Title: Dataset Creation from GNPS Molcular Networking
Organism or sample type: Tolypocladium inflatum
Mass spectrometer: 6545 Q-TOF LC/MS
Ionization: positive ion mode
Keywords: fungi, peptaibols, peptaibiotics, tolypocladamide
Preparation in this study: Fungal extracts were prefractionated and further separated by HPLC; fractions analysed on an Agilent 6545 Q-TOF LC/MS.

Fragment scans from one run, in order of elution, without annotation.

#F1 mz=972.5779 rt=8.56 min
- [72.079,34]
- [87.044,40]
- [184.071,25]
- [212.108,44]
- [632.279,35]
- [659.304,19]
- [660.312,17]
- [674.331,100]
- [675.335,51]
- [676.337,21]

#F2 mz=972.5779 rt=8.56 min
- [218.092,38]
- [224.139,45]
- [322.242,72]
- [358.220,47]
- [404.218,40]
- [407.293,49]
- [499.085,65]
- [674.326,96]
- [675.328,100]
- [733.993,36]

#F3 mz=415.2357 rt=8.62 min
- [54.985,57]
- [56.964,29]
- [97.034,36]
- [117.068,56]
- [119.019,35]
- [119.084,79]
- [137.062,100]
- [153.095,38]
- [163.077,65]
- [181.052,40]

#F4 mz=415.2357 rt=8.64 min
- [68.057,12]
- [97.035,9]
- [103.020,13]
- [112.991,6]
- [115.981,11]
- [119.085,7]
- [130.999,19]
- [193.125,18]
- [295.193,100]
- [296.197,12]

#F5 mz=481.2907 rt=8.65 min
- [184.073,4]
- [355.224,5]
- [356.223,8]
- [379.035,1]
- [410.172,1]
- [438.213,6]
- [465.319,6]
- [467.372,4]
- [481.289,100]

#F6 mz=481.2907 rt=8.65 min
- [72.044,54]
- [85.100,75]
- [101.059,86]
- [113.074,15]
- [227.098,10]
- [295.193,62]
- [355.221,100]
- [363.188,71]
- [413.186,60]
- [437.231,29]

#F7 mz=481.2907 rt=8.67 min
- [71.086,9]
- [121.084,6]
- [171.136,9]
- [227.197,5]
- [240.232,7]
- [376.213,6]
- [411.125,2]
- [464.278,6]
- [466.224,3]
- [481.291,100]

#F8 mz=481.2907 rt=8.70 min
- [178.110,3]
- [240.233,4]
- [278.895,5]
- [355.223,10]
- [356.223,6]
- [363.176,2]
- [437.186,4]
- [437.219,5]
- [463.212,5]
- [481.290,100]

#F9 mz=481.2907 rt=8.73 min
- [95.086,18]
- [126.073,9]
- [139.033,7]
- [355.222,15]
- [356.223,7]
- [401.117,13]
- [437.218,9]
- [447.272,15]
- [465.093,7]
- [481.288,100]

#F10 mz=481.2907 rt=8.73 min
- [55.056,72]
- [85.100,20]
- [104.107,68]
- [161.130,42]
- [228.195,100]
- [325.298,31]
- [355.225,31]
- [356.225,50]
- [369.800,47]
- [437.339,35]

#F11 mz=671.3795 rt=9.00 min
- [58.065,10]
- [112.086,14]
- [118.120,7]
- [141.112,100]
- [142.115,10]
- [240.195,8]
- [253.153,10]
- [531.275,13]
- [532.274,13]
- [594.330,8]

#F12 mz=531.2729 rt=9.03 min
- [111.043,4]
- [119.086,100]
- [120.088,28]
- [133.063,12]
- [134.068,5]
- [235.144,4]
- [261.107,6]

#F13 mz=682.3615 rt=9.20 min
- [57.033,17]
- [87.042,23]
- [97.103,29]
- [146.064,19]
- [211.179,21]
- [337.020,29]
- [339.185,27]
- [373.202,22]
- [581.245,100]
- [582.240,65]

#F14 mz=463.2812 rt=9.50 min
- [70.064,13]
- [95.083,5]
- [103.094,9]
- [131.047,17]
- [151.095,7]
- [207.133,6]
- [355.222,100]
- [356.229,19]
- [357.229,15]
- [463.280,58]

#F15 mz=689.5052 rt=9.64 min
- [123.080,3]
- [165.826,1]
- [263.161,7]
- [397.292,1]
- [403.293,6]
- [505.439,6]
- [561.318,2]
- [593.548,2]
- [672.501,2]
- [689.504,100]

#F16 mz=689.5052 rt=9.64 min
- [71.072,6]
- [127.075,7]
- [139.112,7]
- [173.131,9]
- [268.225,6]
- [380.245,7]
- [403.291,100]
- [404.292,13]
- [600.492,8]
- [689.503,65]

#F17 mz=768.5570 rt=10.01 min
- [451.005,3]
- [584.499,4]
- [602.459,5]
- [614.480,5]
- [634.514,9]
- [636.320,5]
- [640.270,4]
- [645.257,8]
- [762.492,3]
- [768.558,100]

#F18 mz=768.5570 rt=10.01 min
- [89.059,37]
- [103.040,10]
- [109.975,10]
- [147.120,9]
- [184.071,75]
- [194.150,8]
- [307.016,9]
- [410.201,12]
- [710.550,9]
- [768.560,100]

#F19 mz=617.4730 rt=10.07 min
- [57.033,4]
- [191.169,2]
- [209.113,4]
- [257.191,2]
- [259.241,2]
- [319.224,12]
- [321.239,10]
- [322.240,4]
- [349.237,3]
- [617.474,100]

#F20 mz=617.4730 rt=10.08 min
- [209.114,7]
- [304.150,3]
- [319.148,3]
- [319.224,13]
- [319.919,3]
- [320.224,4]
- [321.240,28]
- [322.241,11]
- [550.365,4]
- [617.472,100]

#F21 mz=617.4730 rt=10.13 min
- [69.070,25]
- [71.048,46]
- [85.100,24]
- [179.104,32]
- [239.233,38]
- [276.133,24]
- [319.224,100]
- [320.227,82]
- [321.238,87]
- [617.466,23]

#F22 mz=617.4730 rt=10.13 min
- [57.069,100]
- [67.017,31]
- [71.084,73]
- [81.033,25]
- [132.083,21]
- [177.090,21]
- [187.112,26]
- [212.104,26]
- [301.212,72]
- [456.340,29]

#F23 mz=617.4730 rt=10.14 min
- [137.134,19]
- [160.046,10]
- [169.086,9]
- [216.179,24]
- [315.195,13]
- [317.171,10]
- [319.222,38]
- [321.239,39]
- [438.272,19]
- [617.474,100]

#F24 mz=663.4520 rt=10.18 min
- [57.070,14]
- [83.084,14]
- [115.084,14]
- [383.141,14]
- [439.203,33]
- [440.202,36]
- [495.264,100]
- [496.268,29]
- [497.270,20]
- [551.327,13]

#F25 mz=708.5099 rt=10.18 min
- [257.154,6]
- [495.264,8]
- [551.324,13]
- [574.365,7]
- [607.388,25]
- [608.392,14]
- [663.453,100]
- [664.454,26]
- [665.451,29]
- [708.510,14]

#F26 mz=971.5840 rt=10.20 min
- [443.237,11]
- [669.468,2]
- [715.406,1]
- [766.498,2]
- [780.015,6]
- [836.531,5]
- [899.972,8]
- [949.668,3]
- [971.582,100]

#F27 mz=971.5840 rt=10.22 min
- [70.064,22]
- [133.084,9]
- [184.075,20]
- [426.241,30]
- [532.279,16]
- [627.452,16]
- [678.400,18]
- [819.538,8]
- [835.483,21]
- [971.585,100]

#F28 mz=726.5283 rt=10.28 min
- [69.033,4]
- [86.103,4]
- [111.043,11]
- [119.085,100]
- [120.088,24]
- [129.053,11]
- [132.063,4]
- [197.115,5]
- [267.269,4]

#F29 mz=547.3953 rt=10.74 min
- [117.090,8]
- [131.068,5]
- [156.991,5]
- [177.111,6]
- [220.181,8]
- [222.159,6]
- [235.126,7]
- [254.285,6]
- [304.158,7]
- [547.396,100]

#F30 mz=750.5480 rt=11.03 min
- [705.571,1]
- [750.549,100]

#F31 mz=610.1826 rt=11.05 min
- [147.063,11]
- [152.107,5]
- [221.084,20]
- [266.998,7]
- [281.050,19]
- [355.069,100]
- [356.070,30]
- [357.069,21]
- [415.034,6]
- [610.180,8]

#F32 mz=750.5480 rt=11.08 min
- [145.097,1]
- [153.125,1]
- [175.136,3]
- [283.265,1]
- [425.302,1]
- [467.365,2]
- [494.390,1]
- [581.420,1]
- [705.494,1]
- [750.548,100]

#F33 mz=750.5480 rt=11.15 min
- [100.087,8]
- [117.090,3]
- [211.133,2]
- [283.262,6]
- [370.350,5]
- [476.302,3]
- [491.367,3]
- [575.498,3]
- [734.738,4]
- [750.547,100]

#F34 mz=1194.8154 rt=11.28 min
- [193.083,7]
- [619.289,4]
- [731.415,11]
- [786.353,7]
- [841.411,7]
- [843.532,7]
- [953.540,6]
- [1047.539,7]
- [1111.702,5]
- [1194.813,100]

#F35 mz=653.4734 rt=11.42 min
- [89.059,21]
- [120.086,8]
- [133.084,20]
- [317.210,11]
- [327.193,7]
- [552.323,6]
- [573.428,6]
- [588.327,8]
- [621.469,10]
- [653.477,100]

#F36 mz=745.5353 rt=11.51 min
- [184.073,7]
- [269.158,9]
- [301.152,8]
- [319.223,4]
- [449.302,6]
- [563.329,4]
- [573.478,4]
- [608.533,4]
- [631.490,7]
- [745.536,100]

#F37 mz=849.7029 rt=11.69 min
- [81.033,11]
- [125.000,30]
- [159.101,12]
- [184.073,100]
- [512.178,14]
- [678.447,10]
- [731.491,24]
- [775.364,17]
- [783.427,34]
- [849.698,68]

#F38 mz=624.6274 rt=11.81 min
- [184.072,3]
- [299.309,2]
- [323.175,3]
- [340.354,1]
- [358.167,7]
- [550.494,1]
- [584.041,8]
- [624.629,100]

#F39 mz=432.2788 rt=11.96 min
- [89.059,100]
- [133.084,39]
- [159.004,23]
- [184.073,34]
- [296.729,14]
- [328.724,23]
- [345.767,24]
- [372.227,26]
- [388.808,14]
- [393.782,20]
